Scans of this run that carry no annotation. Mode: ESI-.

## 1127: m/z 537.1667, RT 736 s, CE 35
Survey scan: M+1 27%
325.097=1.00, 387.215=0.05
405.029=0.05, 491.186=0.10

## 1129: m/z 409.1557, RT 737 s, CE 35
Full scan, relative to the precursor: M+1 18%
185.030=1.00, 187.211=0.05
221.038=0.07, 240.095=0.11
242.186=0.09, 251.054=0.08
259.142=0.09, 261.115=1.00
279.107=0.08, 310.932=0.41
319.119=0.04, 324.930=0.04
337.105=0.19, 390.909=0.13

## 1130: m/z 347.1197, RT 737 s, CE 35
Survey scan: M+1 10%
164.971=1.00, 329.069=0.12

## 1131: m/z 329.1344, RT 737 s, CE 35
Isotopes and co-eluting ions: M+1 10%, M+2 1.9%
128.990=0.14, 130.101=0.08
147.000=1.00, 148.045=0.88

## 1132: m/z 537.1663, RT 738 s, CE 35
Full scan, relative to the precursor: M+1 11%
325.133=1.00, 389.391=0.04
447.178=0.08

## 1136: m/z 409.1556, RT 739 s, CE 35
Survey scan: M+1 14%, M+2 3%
184.853=0.51, 223.128=0.11
233.172=0.13, 251.286=0.06
259.206=0.15, 260.918=0.35
277.173=0.08, 287.001=0.06
311.285=0.08, 337.065=0.08
351.223=0.06, 391.127=1.00

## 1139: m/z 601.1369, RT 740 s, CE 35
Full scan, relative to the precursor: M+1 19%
439.122=0.13, 503.243=1.00
583.275=0.16

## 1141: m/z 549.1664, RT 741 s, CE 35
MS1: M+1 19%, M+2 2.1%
503.310=1.00

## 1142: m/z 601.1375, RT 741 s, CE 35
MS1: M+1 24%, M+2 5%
259.114=0.07, 439.217=0.14
503.230=1.00, 583.345=0.11

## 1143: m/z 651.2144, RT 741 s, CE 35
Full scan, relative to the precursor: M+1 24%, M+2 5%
503.229=1.00

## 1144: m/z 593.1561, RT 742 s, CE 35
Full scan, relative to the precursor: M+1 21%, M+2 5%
250.977=0.05, 503.278=1.00
504.262=0.10

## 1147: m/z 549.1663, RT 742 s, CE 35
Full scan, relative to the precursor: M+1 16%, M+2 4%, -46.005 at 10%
503.313=1.00

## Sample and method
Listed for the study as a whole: Petroselinum crispum, blank sample
Instrument: LTQ-FT (Thermo Fisher Scientific)
Sample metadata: treatment: cultivation shelf grown, 15N labeled; organism: Petroselinum crispum; tissue: root
Data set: LC-MS analysis of parsley
